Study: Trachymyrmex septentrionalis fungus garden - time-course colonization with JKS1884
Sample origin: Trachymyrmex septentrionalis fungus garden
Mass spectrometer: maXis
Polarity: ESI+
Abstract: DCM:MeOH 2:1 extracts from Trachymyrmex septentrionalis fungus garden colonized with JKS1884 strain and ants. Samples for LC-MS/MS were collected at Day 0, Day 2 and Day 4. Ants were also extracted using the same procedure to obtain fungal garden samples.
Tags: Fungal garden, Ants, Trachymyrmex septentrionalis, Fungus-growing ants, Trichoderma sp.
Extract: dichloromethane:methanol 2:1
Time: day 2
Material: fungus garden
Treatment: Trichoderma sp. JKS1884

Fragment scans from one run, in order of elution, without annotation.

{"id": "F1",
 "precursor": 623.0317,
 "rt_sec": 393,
 "mz_array": [287.948, 289.943, 331.955, 333.947, 351.959, 373.966, 393.971, 413.977, 415.973, 455.988, 457.982, 475.994, 477.989, 478.989, 540.006, 541.010, 558.016, 623.032],
 "intensity_array": [6, 7, 15, 5, 9, 5, 24, 16, 14, 24, 7, 23, 40, 6, 100, 12, 35, 86]}

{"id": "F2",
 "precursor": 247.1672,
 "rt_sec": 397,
 "mz_array": [107.052, 108.054, 121.072, 124.088, 133.100, 135.084, 147.126, 148.089, 157.057, 159.099, 163.075, 163.116, 202.106, 229.024],
 "intensity_array": [100, 12, 7, 30, 11, 89, 6, 12, 5, 7, 6, 45, 6, 6]}

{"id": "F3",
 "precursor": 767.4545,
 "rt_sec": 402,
 "mz_array": [184.075, 207.099, 263.126, 277.143, 333.202, 435.240, 445.258, 447.230, 448.231, 461.248, 462.257, 519.256, 571.362, 573.343, 574.349, 607.344, 608.350, 767.462],
 "intensity_array": [100, 23, 36, 22, 37, 19, 24, 70, 20, 72, 19, 34, 23, 32, 34, 80, 21, 46]}

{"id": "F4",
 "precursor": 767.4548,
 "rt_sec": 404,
 "mz_array": [133.109, 164.010, 165.062, 182.017, 184.073, 185.074, 189.086, 267.116, 279.117, 297.129, 338.198, 445.244, 447.230, 461.246, 573.300, 573.340, 587.354, 679.385],
 "intensity_array": [8, 22, 8, 8, 100, 10, 14, 9, 9, 10, 8, 11, 24, 16, 11, 9, 11, 9]}

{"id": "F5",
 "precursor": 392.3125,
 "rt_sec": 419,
 "mz_array": [108.043, 136.074, 149.028, 150.091, 164.106, 178.121, 179.126, 192.137, 193.145, 221.176, 222.180, 250.179, 262.178, 276.193, 290.208, 374.297, 375.302, 392.311],
 "intensity_array": [17, 29, 16, 31, 54, 100, 11, 22, 17, 27, 17, 31, 94, 20, 15, 22, 13, 11]}

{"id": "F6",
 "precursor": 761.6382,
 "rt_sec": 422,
 "mz_array": [109.104, 184.044, 184.074, 185.077, 233.175, 250.176, 262.177, 263.184, 284.331, 285.337, 374.301, 391.213, 392.311, 393.314],
 "intensity_array": [3, 2, 100, 7, 3, 4, 71, 14, 10, 2, 5, 2, 29, 5]}

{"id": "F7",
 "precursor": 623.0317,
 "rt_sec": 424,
 "mz_array": [269.937, 289.943, 329.959, 331.953, 351.960, 353.957, 393.971, 413.977, 415.971, 455.988, 457.984, 475.992, 477.989, 540.006, 541.008, 558.018, 559.020, 623.033],
 "intensity_array": [5, 7, 4, 12, 7, 4, 19, 15, 13, 19, 4, 23, 42, 100, 11, 28, 4, 99]}

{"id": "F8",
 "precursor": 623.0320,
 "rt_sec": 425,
 "mz_array": [289.944, 291.937, 331.953, 351.959, 353.955, 393.969, 395.967, 413.976, 415.971, 455.987, 457.982, 475.993, 477.989, 478.986, 540.006, 541.008, 558.017, 623.032],
 "intensity_array": [5, 4, 12, 11, 5, 22, 4, 14, 11, 16, 6, 21, 35, 5, 100, 11, 32, 93]}

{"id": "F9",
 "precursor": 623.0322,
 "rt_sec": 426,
 "mz_array": [287.948, 289.942, 331.953, 351.958, 353.954, 393.969, 413.977, 415.969, 455.987, 457.984, 475.991, 477.988, 478.990, 540.006, 541.006, 558.017, 559.019, 623.031],
 "intensity_array": [5, 8, 11, 8, 4, 19, 13, 15, 21, 6, 20, 39, 4, 100, 13, 32, 4, 94]}

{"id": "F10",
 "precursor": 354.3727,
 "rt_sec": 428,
 "mz_array": [100.114, 109.096, 121.106, 133.063, 137.047, 142.160, 148.098, 185.086, 208.177, 211.141, 234.221, 239.116, 278.190, 296.330, 297.336, 312.292, 338.376, 339.380],
 "intensity_array": [9, 3, 2, 3, 2, 3, 2, 2, 3, 2, 2, 2, 2, 100, 24, 3, 89, 16]}

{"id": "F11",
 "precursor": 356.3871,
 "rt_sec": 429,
 "mz_array": [99.065, 100.113, 184.068, 286.202, 296.328, 297.332, 338.378, 339.380, 340.390, 354.371, 354.406, 356.389],
 "intensity_array": [2, 4, 4, 2, 49, 14, 100, 22, 4, 7, 19, 24]}

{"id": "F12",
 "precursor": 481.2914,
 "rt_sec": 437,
 "mz_array": [355.223, 356.226, 357.235, 373.233, 481.291],
 "intensity_array": [62, 12, 2, 3, 100]}

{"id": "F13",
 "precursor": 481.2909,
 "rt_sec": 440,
 "mz_array": [133.100, 135.122, 149.065, 161.140, 184.076, 203.111, 205.077, 205.125, 217.089, 222.033, 238.100, 256.305, 265.188, 306.167, 355.223, 356.226, 357.220, 481.290],
 "intensity_array": [3, 2, 2, 2, 2, 2, 2, 2, 2, 2, 2, 2, 2, 2, 69, 18, 2, 100]}

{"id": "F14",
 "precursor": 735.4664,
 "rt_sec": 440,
 "mz_array": [184.074, 207.100, 263.122, 303.154, 333.203, 335.219, 375.176, 391.251, 463.269, 487.266, 488.267, 501.284, 557.350, 575.352, 613.369, 614.375, 647.381, 648.380],
 "intensity_array": [59, 31, 22, 30, 39, 29, 21, 30, 43, 82, 25, 35, 43, 36, 31, 27, 100, 30]}

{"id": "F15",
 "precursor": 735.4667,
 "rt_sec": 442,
 "mz_array": [184.075, 211.058, 263.128, 317.206, 335.220, 389.231, 391.249, 407.238, 423.237, 435.235, 463.268, 487.267, 488.272, 501.285, 557.344, 575.350, 647.378, 648.371],
 "intensity_array": [36, 21, 49, 26, 33, 24, 23, 23, 28, 29, 25, 100, 30, 34, 28, 54, 61, 25]}

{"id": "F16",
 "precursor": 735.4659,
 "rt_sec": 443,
 "mz_array": [184.075, 207.098, 263.126, 295.154, 335.220, 423.232, 433.258, 435.238, 447.235, 461.251, 487.268, 488.269, 557.350, 573.363, 575.352, 607.340, 647.374, 735.470],
 "intensity_array": [74, 67, 37, 26, 43, 49, 31, 30, 100, 38, 57, 43, 41, 35, 71, 34, 78, 26]}

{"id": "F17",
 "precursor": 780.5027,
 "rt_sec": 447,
 "mz_array": [95.089, 109.106, 123.119, 137.096, 184.074, 239.238, 241.145, 255.159, 282.280, 313.274, 314.274, 467.369, 479.371, 480.376, 493.390, 495.368, 571.470, 572.472],
 "intensity_array": [3, 4, 3, 3, 100, 7, 4, 4, 5, 20, 3, 5, 15, 7, 10, 3, 15, 6]}

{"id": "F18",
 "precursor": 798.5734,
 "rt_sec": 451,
 "mz_array": [144.101, 162.113, 184.075, 185.076, 236.148, 260.151, 456.372, 474.381, 475.381, 528.390, 628.479, 629.481, 640.483, 664.518, 677.517, 694.526, 734.528, 746.555],
 "intensity_array": [15, 21, 40, 14, 74, 17, 27, 100, 39, 31, 20, 19, 35, 19, 15, 20, 16, 20]}

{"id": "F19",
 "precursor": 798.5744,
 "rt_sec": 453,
 "mz_array": [162.113, 184.074, 236.148, 402.250, 456.362, 474.380, 475.375, 528.379, 628.476, 629.473, 640.480, 641.484, 642.498, 654.488, 730.561, 731.560, 746.551, 752.524],
 "intensity_array": [7, 41, 61, 20, 19, 79, 24, 9, 8, 9, 100, 20, 9, 9, 9, 12, 15, 18]}

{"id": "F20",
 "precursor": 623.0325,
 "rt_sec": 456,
 "mz_array": [269.936, 287.948, 289.944, 291.938, 331.952, 351.961, 353.955, 393.969, 413.975, 415.973, 455.986, 457.982, 475.992, 477.989, 540.006, 541.009, 558.016, 623.032],
 "intensity_array": [7, 6, 7, 5, 15, 10, 5, 25, 15, 16, 21, 8, 24, 43, 100, 14, 35, 86]}

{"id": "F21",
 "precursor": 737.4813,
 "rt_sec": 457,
 "mz_array": [207.102, 211.061, 263.125, 335.144, 336.144, 421.216, 445.258, 447.233, 448.244, 461.245, 519.254, 559.362, 573.338, 575.366, 577.375, 578.376, 607.350, 735.463],
 "intensity_array": [39, 21, 28, 23, 17, 21, 21, 100, 27, 45, 21, 24, 57, 17, 50, 29, 54, 24]}

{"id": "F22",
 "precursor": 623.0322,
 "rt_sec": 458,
 "mz_array": [269.939, 289.942, 290.926, 331.953, 351.962, 393.970, 395.965, 413.976, 415.972, 455.986, 457.984, 475.994, 477.988, 478.987, 540.006, 541.007, 558.017, 623.032],
 "intensity_array": [6, 6, 6, 12, 10, 23, 6, 17, 15, 20, 7, 23, 42, 5, 99, 13, 39, 100]}

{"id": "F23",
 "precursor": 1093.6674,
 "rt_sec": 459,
 "mz_array": [333.203, 349.198, 389.233, 589.336, 601.335, 603.351, 627.353, 643.354, 697.430, 739.444, 787.466, 846.465, 933.557, 934.562, 947.577, 1005.578, 1059.662, 1093.668],
 "intensity_array": [6, 5, 6, 5, 5, 5, 7, 5, 5, 6, 4, 4, 19, 9, 8, 9, 6, 100]}

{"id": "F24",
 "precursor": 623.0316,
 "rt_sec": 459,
 "mz_array": [287.948, 289.942, 291.939, 329.958, 331.953, 351.959, 353.955, 393.970, 413.976, 415.971, 455.987, 457.978, 475.992, 477.988, 540.005, 541.006, 558.016, 623.031],
 "intensity_array": [5, 9, 5, 5, 13, 10, 7, 28, 16, 17, 19, 6, 25, 36, 100, 13, 35, 95]}

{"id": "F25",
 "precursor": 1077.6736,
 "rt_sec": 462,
 "mz_array": [643.377, 645.367, 753.459, 755.461, 757.459, 771.472, 772.471, 773.457, 915.579, 917.563, 918.568, 919.578, 931.578, 932.578, 933.568, 1043.669, 1075.652, 1077.673],
 "intensity_array": [7, 6, 6, 10, 8, 9, 7, 7, 9, 22, 12, 8, 8, 8, 12, 6, 10, 100]}

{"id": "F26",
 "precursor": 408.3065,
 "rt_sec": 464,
 "mz_array": [147.082, 149.097, 169.099, 173.097, 175.114, 185.134, 189.170, 191.108, 205.127, 206.112, 213.123, 215.145, 231.136, 250.176, 269.191, 283.165, 298.186, 393.316],
 "intensity_array": [7, 7, 6, 84, 22, 4, 5, 100, 5, 4, 9, 4, 4, 8, 5, 4, 6, 10]}

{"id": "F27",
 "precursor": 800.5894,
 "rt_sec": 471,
 "mz_array": [184.072, 236.148, 456.367, 474.377, 475.380, 476.387, 510.340, 628.477, 629.481, 666.488, 730.562, 731.566, 732.575, 733.583, 748.573, 749.573, 750.584, 766.589],
 "intensity_array": [54, 53, 18, 100, 23, 11, 27, 30, 9, 25, 21, 15, 51, 28, 42, 44, 16, 15]}

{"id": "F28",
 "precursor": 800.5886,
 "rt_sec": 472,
 "mz_array": [184.073, 236.149, 402.248, 456.364, 474.378, 475.381, 628.477, 638.498, 640.481, 641.474, 654.495, 666.500, 732.576, 733.586, 748.570, 749.574, 766.581, 800.589],
 "intensity_array": [20, 50, 12, 21, 100, 25, 20, 17, 48, 19, 23, 12, 34, 19, 41, 26, 12, 12]}

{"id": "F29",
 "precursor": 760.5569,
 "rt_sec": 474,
 "mz_array": [126.093, 138.093, 145.102, 156.103, 184.074, 185.078, 257.227, 261.220, 272.258, 273.220, 274.233, 274.252, 275.236, 278.246, 290.246, 291.240, 292.261, 308.261],
 "intensity_array": [6, 19, 4, 4, 100, 4, 7, 5, 17, 7, 4, 6, 6, 5, 10, 4, 4, 8]}

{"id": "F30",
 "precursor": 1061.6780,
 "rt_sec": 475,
 "mz_array": [259.179, 277.217, 333.206, 405.220, 557.345, 599.370, 601.329, 645.379, 755.458, 759.466, 789.479, 793.483, 899.579, 901.556, 917.573, 973.589, 1059.663, 1061.679],
 "intensity_array": [12, 17, 11, 10, 15, 11, 12, 14, 19, 11, 10, 11, 13, 20, 14, 13, 29, 100]}

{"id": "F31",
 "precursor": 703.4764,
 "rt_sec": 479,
 "mz_array": [139.037, 184.074, 209.119, 223.131, 247.133, 311.148, 317.209, 335.218, 336.218, 391.249, 403.245, 463.269, 475.270, 527.298, 597.375, 598.384, 615.385, 616.388],
 "intensity_array": [6, 100, 7, 13, 7, 7, 8, 10, 5, 9, 6, 15, 9, 16, 7, 8, 16, 8]}

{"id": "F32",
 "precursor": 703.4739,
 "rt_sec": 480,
 "mz_array": [124.088, 184.074, 207.102, 223.133, 247.132, 263.127, 335.147, 335.215, 336.219, 463.269, 475.260, 487.263, 488.265, 575.346, 597.377, 615.381, 616.390, 703.471],
 "intensity_array": [13, 100, 5, 5, 7, 8, 6, 6, 5, 7, 7, 20, 7, 5, 7, 14, 6, 5]}

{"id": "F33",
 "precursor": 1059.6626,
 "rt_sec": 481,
 "mz_array": [139.114, 333.202, 589.352, 603.350, 615.346, 617.363, 619.342, 629.375, 645.368, 697.425, 701.410, 739.447, 741.457, 745.439, 801.481, 812.484, 889.579, 1059.653],
 "intensity_array": [34, 36, 32, 31, 31, 32, 34, 60, 29, 30, 43, 30, 32, 31, 32, 33, 29, 100]}

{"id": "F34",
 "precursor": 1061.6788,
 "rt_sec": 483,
 "mz_array": [333.205, 405.227, 531.330, 561.328, 571.357, 585.355, 617.360, 629.370, 645.361, 729.448, 779.472, 783.473, 801.480, 867.549, 889.587, 971.587, 1059.661, 1061.675],
 "intensity_array": [22, 20, 21, 21, 38, 19, 21, 26, 22, 18, 19, 22, 37, 20, 31, 23, 99, 100]}

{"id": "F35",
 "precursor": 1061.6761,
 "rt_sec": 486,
 "mz_array": [333.205, 557.341, 587.353, 601.335, 615.344, 633.357, 671.386, 715.443, 741.455, 743.464, 843.557, 844.560, 889.570, 901.564, 973.586, 974.587, 1059.657, 1061.675],
 "intensity_array": [20, 17, 17, 14, 16, 25, 14, 15, 15, 16, 17, 14, 29, 16, 53, 37, 42, 100]}

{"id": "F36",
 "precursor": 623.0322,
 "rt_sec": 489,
 "mz_array": [287.947, 289.943, 311.950, 331.954, 351.958, 353.957, 393.970, 395.965, 413.976, 415.972, 455.988, 457.983, 475.994, 477.989, 540.006, 541.009, 558.017, 623.033],
 "intensity_array": [4, 8, 4, 11, 8, 5, 21, 4, 15, 14, 17, 7, 23, 40, 100, 14, 32, 100]}

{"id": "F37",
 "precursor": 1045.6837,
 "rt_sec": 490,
 "mz_array": [333.202, 335.221, 515.333, 517.355, 561.337, 599.359, 629.372, 645.356, 701.455, 733.448, 773.482, 885.568, 957.591, 958.599, 959.598, 1027.682, 1043.686, 1045.681],
 "intensity_array": [15, 10, 12, 9, 10, 10, 11, 10, 13, 9, 13, 14, 57, 29, 13, 14, 14, 100]}

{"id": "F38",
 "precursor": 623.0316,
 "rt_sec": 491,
 "mz_array": [289.942, 290.926, 311.947, 331.952, 351.959, 373.965, 393.969, 413.974, 415.968, 455.986, 457.980, 475.993, 477.988, 478.988, 540.005, 541.009, 558.015, 623.029],
 "intensity_array": [8, 5, 5, 15, 8, 5, 22, 17, 14, 21, 7, 25, 44, 6, 100, 12, 35, 100]}

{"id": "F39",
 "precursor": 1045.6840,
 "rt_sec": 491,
 "mz_array": [333.203, 629.360, 683.450, 701.456, 715.444, 717.458, 755.481, 773.478, 797.484, 811.521, 827.573, 885.577, 886.581, 939.581, 957.592, 958.598, 1043.674, 1045.687],
 "intensity_array": [14, 15, 9, 10, 10, 9, 9, 9, 12, 10, 13, 19, 9, 10, 46, 31, 9, 100]}

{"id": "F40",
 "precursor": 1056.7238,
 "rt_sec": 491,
 "mz_array": [95.090, 109.103, 155.109, 159.116, 161.129, 171.117, 193.121, 241.141, 259.207, 275.202, 317.211, 603.359, 617.379, 739.462, 741.443, 755.460, 901.564, 973.593],
 "intensity_array": [63, 70, 52, 61, 54, 53, 57, 63, 51, 84, 47, 50, 50, 54, 66, 49, 83, 100]}

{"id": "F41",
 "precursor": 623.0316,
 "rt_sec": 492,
 "mz_array": [289.944, 290.930, 331.951, 333.950, 351.960, 373.962, 393.970, 395.966, 413.977, 415.972, 455.987, 457.984, 475.995, 477.989, 540.006, 541.009, 558.016, 623.032],
 "intensity_array": [7, 5, 11, 4, 8, 4, 20, 4, 15, 11, 20, 6, 22, 39, 98, 12, 30, 100]}

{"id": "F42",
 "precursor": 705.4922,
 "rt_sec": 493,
 "mz_array": [184.073, 207.101, 211.060, 263.126, 335.216, 423.236, 435.232, 463.266, 475.264, 487.267, 488.269, 557.348, 558.349, 575.356, 576.359, 599.391, 617.403, 618.406],
 "intensity_array": [51, 20, 13, 23, 17, 20, 11, 40, 17, 100, 30, 29, 11, 60, 17, 11, 46, 16]}

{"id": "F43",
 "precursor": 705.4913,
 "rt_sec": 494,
 "mz_array": [184.075, 223.129, 263.123, 322.137, 335.217, 391.254, 405.222, 423.236, 424.244, 435.229, 463.265, 487.263, 488.275, 557.345, 558.342, 575.354, 577.380, 617.403],
 "intensity_array": [100, 7, 18, 7, 14, 8, 8, 23, 9, 16, 9, 39, 15, 25, 8, 35, 8, 21]}

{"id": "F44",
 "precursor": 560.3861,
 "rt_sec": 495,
 "mz_array": [163.006, 185.131, 195.109, 197.040, 215.049, 219.176, 249.022, 291.078, 321.167, 347.141, 348.140, 403.204, 404.205, 405.223, 459.267, 460.268, 515.341, 558.427],
 "intensity_array": [9, 9, 8, 18, 8, 15, 8, 13, 8, 44, 17, 100, 42, 9, 54, 17, 18, 9]}

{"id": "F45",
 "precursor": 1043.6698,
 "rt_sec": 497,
 "mz_array": [275.201, 333.201, 641.364, 643.343, 699.435, 715.444, 723.432, 729.463, 731.445, 737.461, 795.476, 873.572, 883.568, 884.551, 955.581, 956.571, 957.576, 1043.667],
 "intensity_array": [21, 19, 20, 21, 20, 21, 19, 20, 19, 20, 28, 21, 47, 19, 57, 36, 29, 100]}

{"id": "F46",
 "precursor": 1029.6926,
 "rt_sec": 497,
 "mz_array": [333.206, 335.218, 701.458, 741.455, 755.475, 757.489, 797.488, 866.547, 867.566, 868.580, 869.582, 939.572, 939.609, 941.598, 942.583, 943.596, 1027.668, 1029.693],
 "intensity_array": [20, 25, 21, 18, 19, 29, 20, 15, 32, 16, 19, 27, 28, 46, 27, 18, 49, 100]}

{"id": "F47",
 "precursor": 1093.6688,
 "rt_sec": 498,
 "mz_array": [240.056, 249.108, 431.241, 477.247, 547.322, 561.338, 577.336, 591.346, 615.345, 631.343, 633.361, 657.368, 661.358, 715.439, 805.478, 921.561, 922.548, 1093.665],
 "intensity_array": [21, 19, 19, 21, 19, 17, 30, 19, 17, 28, 16, 17, 23, 16, 19, 30, 19, 100]}

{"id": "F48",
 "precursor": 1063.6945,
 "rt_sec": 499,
 "mz_array": [181.049, 405.217, 431.239, 449.253, 573.344, 587.360, 603.341, 671.387, 743.473, 773.468, 815.487, 889.570, 903.575, 933.563, 934.555, 975.599, 1061.687, 1063.695],
 "intensity_array": [10, 11, 10, 9, 9, 11, 7, 9, 10, 8, 7, 18, 15, 17, 10, 11, 22, 100]}

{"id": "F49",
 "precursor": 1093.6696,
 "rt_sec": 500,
 "mz_array": [333.199, 365.155, 461.248, 561.344, 577.333, 587.354, 589.336, 603.356, 629.352, 633.357, 645.363, 661.351, 671.455, 749.450, 806.481, 921.565, 922.558, 1093.679],
 "intensity_array": [31, 22, 23, 24, 49, 25, 40, 33, 26, 23, 24, 31, 26, 41, 24, 78, 41, 100]}

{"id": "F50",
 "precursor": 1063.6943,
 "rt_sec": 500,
 "mz_array": [181.046, 207.098, 589.334, 590.339, 601.341, 603.353, 617.363, 715.445, 729.456, 749.451, 757.493, 889.559, 903.579, 904.587, 917.594, 933.550, 1061.685, 1063.692],
 "intensity_array": [9, 8, 12, 7, 9, 14, 7, 8, 12, 8, 9, 9, 24, 15, 11, 13, 21, 100]}

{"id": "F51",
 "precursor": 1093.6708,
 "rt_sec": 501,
 "mz_array": [405.224, 447.236, 461.252, 477.244, 577.333, 578.333, 589.337, 591.351, 603.346, 604.364, 661.357, 671.455, 749.447, 750.454, 805.476, 921.556, 922.555, 1093.669],
 "intensity_array": [31, 24, 25, 24, 49, 26, 55, 24, 25, 23, 32, 27, 81, 30, 45, 73, 40, 100]}

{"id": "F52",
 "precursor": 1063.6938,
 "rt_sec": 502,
 "mz_array": [405.226, 601.362, 613.345, 633.359, 643.370, 729.455, 739.441, 741.471, 771.469, 773.449, 855.552, 889.565, 901.575, 903.572, 904.577, 1059.673, 1061.681, 1063.695],
 "intensity_array": [14, 14, 13, 16, 13, 17, 13, 14, 16, 16, 13, 18, 19, 25, 17, 21, 45, 100]}

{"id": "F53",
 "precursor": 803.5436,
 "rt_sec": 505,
 "mz_array": [109.103, 133.101, 146.987, 159.117, 171.013, 183.140, 184.074, 263.158, 301.139, 302.143, 326.379, 413.265, 414.278, 415.278, 457.309, 474.376, 528.385, 628.458],
 "intensity_array": [4, 5, 5, 5, 7, 5, 32, 4, 20, 6, 5, 100, 14, 8, 4, 6, 7, 6]}

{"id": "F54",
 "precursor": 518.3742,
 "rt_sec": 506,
 "mz_array": [249.068, 305.129, 306.133, 361.192, 362.196, 417.254, 418.260, 473.320],
 "intensity_array": [8, 31, 5, 100, 22, 31, 10, 8]}

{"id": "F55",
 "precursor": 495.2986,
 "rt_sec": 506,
 "mz_array": [95.090, 105.072, 107.090, 109.100, 155.153, 172.152, 183.179, 185.167, 191.124, 242.264, 242.286, 264.084, 268.289, 323.342, 337.277, 478.526, 492.551, 495.296],
 "intensity_array": [3, 2, 2, 2, 2, 2, 2, 3, 3, 2, 5, 2, 2, 2, 2, 4, 3, 100]}

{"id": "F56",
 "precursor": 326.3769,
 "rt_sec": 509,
 "mz_array": [108.085, 109.109, 111.119, 142.123, 147.096, 173.139, 178.074, 186.045, 195.095, 239.218, 256.295, 270.312, 279.236, 282.319, 284.297, 306.282, 324.323, 326.377],
 "intensity_array": [4, 5, 5, 6, 6, 5, 5, 4, 4, 5, 4, 4, 4, 6, 43, 7, 31, 100]}

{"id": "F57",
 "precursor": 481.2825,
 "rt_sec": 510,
 "mz_array": [131.086, 147.120, 163.150, 191.186, 199.109, 228.265, 229.138, 256.301, 257.306, 275.110, 284.296, 284.338, 307.104, 328.359, 378.400, 427.862, 478.516, 481.282],
 "intensity_array": [1, 2, 2, 2, 1, 2, 1, 3, 3, 3, 2, 3, 2, 2, 1, 1, 2, 100]}

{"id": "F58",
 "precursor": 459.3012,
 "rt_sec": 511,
 "mz_array": [95.051, 147.117, 159.018, 235.052, 236.055, 291.115, 292.116, 293.116, 347.176, 348.180, 349.190, 403.240, 404.244],
 "intensity_array": [3, 4, 4, 95, 8, 100, 17, 2, 68, 9, 3, 4, 2]}

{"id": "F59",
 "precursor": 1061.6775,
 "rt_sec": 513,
 "mz_array": [333.203, 545.338, 577.337, 578.338, 589.329, 591.353, 629.361, 641.363, 655.376, 711.445, 729.458, 730.463, 801.477, 802.483, 889.564, 890.569, 973.589, 1061.680],
 "intensity_array": [30, 31, 71, 38, 32, 32, 30, 41, 30, 36, 68, 32, 88, 49, 73, 31, 35, 100]}

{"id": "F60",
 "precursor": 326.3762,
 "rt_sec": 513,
 "mz_array": [95.086, 121.104, 149.128, 149.945, 202.083, 224.236, 230.857, 247.100, 279.099, 282.274, 284.294, 309.265, 324.318, 326.376],
 "intensity_array": [5, 4, 4, 4, 4, 4, 4, 5, 4, 6, 10, 4, 7, 100]}

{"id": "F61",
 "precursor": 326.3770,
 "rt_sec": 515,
 "mz_array": [95.090, 100.078, 102.097, 111.075, 121.106, 135.115, 139.965, 143.087, 149.137, 159.079, 173.116, 185.139, 197.083, 233.233, 293.117, 307.277, 324.321, 326.377],
 "intensity_array": [4, 4, 4, 5, 5, 5, 4, 4, 4, 4, 4, 4, 4, 4, 4, 4, 15, 100]}

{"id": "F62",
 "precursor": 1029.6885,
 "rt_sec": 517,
 "mz_array": [317.203, 333.202, 335.219, 531.323, 629.369, 741.452, 755.471, 757.484, 811.582, 853.498, 907.591, 909.611, 923.597, 924.587, 941.602, 942.595, 943.603, 1029.685],
 "intensity_array": [23, 28, 38, 27, 34, 23, 37, 24, 25, 41, 27, 20, 25, 23, 100, 45, 25, 91]}

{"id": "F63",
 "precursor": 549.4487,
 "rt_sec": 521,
 "mz_array": [95.091, 239.235, 267.265, 268.278, 281.296, 282.282, 284.327, 296.251, 296.330, 300.346, 307.102, 335.149, 363.173, 391.201, 447.265, 534.591, 546.534, 549.447],
 "intensity_array": [2, 2, 4, 2, 2, 2, 2, 2, 6, 1, 2, 2, 4, 5, 5, 3, 1, 100]}

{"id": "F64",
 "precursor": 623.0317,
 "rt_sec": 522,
 "mz_array": [289.944, 331.952, 333.948, 351.958, 353.952, 393.969, 395.965, 413.977, 415.971, 455.986, 457.982, 475.992, 477.987, 478.984, 540.005, 541.008, 558.015, 623.032],
 "intensity_array": [6, 12, 5, 9, 5, 21, 4, 17, 14, 17, 5, 23, 41, 5, 98, 12, 33, 100]}

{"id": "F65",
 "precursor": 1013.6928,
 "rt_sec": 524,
 "mz_array": [335.218, 613.369, 629.373, 683.441, 686.465, 699.472, 701.464, 739.474, 741.486, 781.490, 837.521, 853.581, 867.603, 907.580, 925.603, 926.607, 927.602, 1013.693],
 "intensity_array": [29, 24, 28, 26, 25, 24, 34, 24, 39, 26, 28, 28, 26, 24, 94, 63, 27, 100]}

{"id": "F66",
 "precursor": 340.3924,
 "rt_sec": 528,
 "mz_array": [116.110, 130.119, 338.339, 340.393],
 "intensity_array": [1, 1, 8, 100]}

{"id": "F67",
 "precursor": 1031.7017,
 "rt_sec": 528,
 "mz_array": [333.205, 335.219, 477.248, 587.358, 617.376, 629.367, 685.463, 699.465, 717.454, 769.484, 783.497, 901.573, 941.597, 943.610, 944.610, 945.616, 1029.683, 1031.699],
 "intensity_array": [20, 30, 17, 18, 20, 26, 20, 18, 20, 18, 23, 17, 18, 90, 41, 22, 27, 100]}

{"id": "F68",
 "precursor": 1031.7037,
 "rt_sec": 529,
 "mz_array": [181.048, 265.139, 335.220, 389.228, 433.256, 505.279, 629.361, 643.386, 699.459, 717.467, 755.472, 783.508, 857.562, 871.594, 943.615, 944.622, 945.628, 1031.703],
 "intensity_array": [16, 16, 17, 14, 13, 13, 26, 17, 19, 14, 14, 16, 15, 15, 100, 58, 13, 88]}

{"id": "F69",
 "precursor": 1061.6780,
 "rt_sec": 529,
 "mz_array": [181.047, 240.060, 249.110, 335.219, 617.364, 618.373, 629.381, 673.399, 701.389, 705.458, 756.456, 773.491, 801.482, 889.571, 890.562, 973.586, 974.591, 1061.674],
 "intensity_array": [22, 34, 26, 26, 37, 30, 34, 26, 30, 23, 26, 31, 25, 54, 22, 27, 23, 100]}

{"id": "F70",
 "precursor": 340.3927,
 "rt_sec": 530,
 "mz_array": [338.341, 340.393],
 "intensity_array": [1, 100]}

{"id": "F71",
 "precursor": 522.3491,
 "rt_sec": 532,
 "mz_array": [95.087, 123.119, 131.088, 155.110, 161.063, 177.163, 185.028, 193.111, 239.234, 253.050, 268.303, 269.299, 294.316, 296.327, 300.057, 506.563, 520.555, 520.586],
 "intensity_array": [45, 32, 30, 33, 41, 30, 33, 36, 55, 31, 39, 53, 35, 100, 36, 68, 60, 99]}

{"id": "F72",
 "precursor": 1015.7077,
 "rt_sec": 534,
 "mz_array": [449.247, 488.271, 531.334, 583.359, 673.456, 685.466, 701.456, 755.471, 769.482, 770.486, 797.487, 851.574, 885.574, 909.597, 927.625, 928.625, 1013.709, 1015.708],
 "intensity_array": [14, 17, 16, 18, 17, 18, 24, 15, 20, 15, 29, 16, 20, 15, 52, 48, 23, 100]}

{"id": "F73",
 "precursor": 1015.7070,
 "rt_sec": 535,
 "mz_array": [181.050, 277.139, 333.194, 335.225, 465.240, 613.373, 629.368, 701.464, 702.471, 855.593, 885.574, 886.577, 887.576, 925.602, 927.622, 928.627, 1013.693, 1015.704],
 "intensity_array": [21, 18, 17, 19, 16, 18, 17, 18, 18, 20, 29, 16, 20, 29, 64, 46, 22, 100]}

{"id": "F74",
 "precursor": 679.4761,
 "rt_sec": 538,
 "mz_array": [109.105, 155.105, 173.119, 177.053, 195.100, 199.136, 211.060, 223.132, 229.137, 251.124, 313.274, 384.245, 397.214, 505.356, 507.364, 508.372, 509.381, 676.435],
 "intensity_array": [26, 10, 25, 24, 11, 9, 13, 11, 9, 13, 17, 12, 9, 10, 100, 31, 9, 11]}
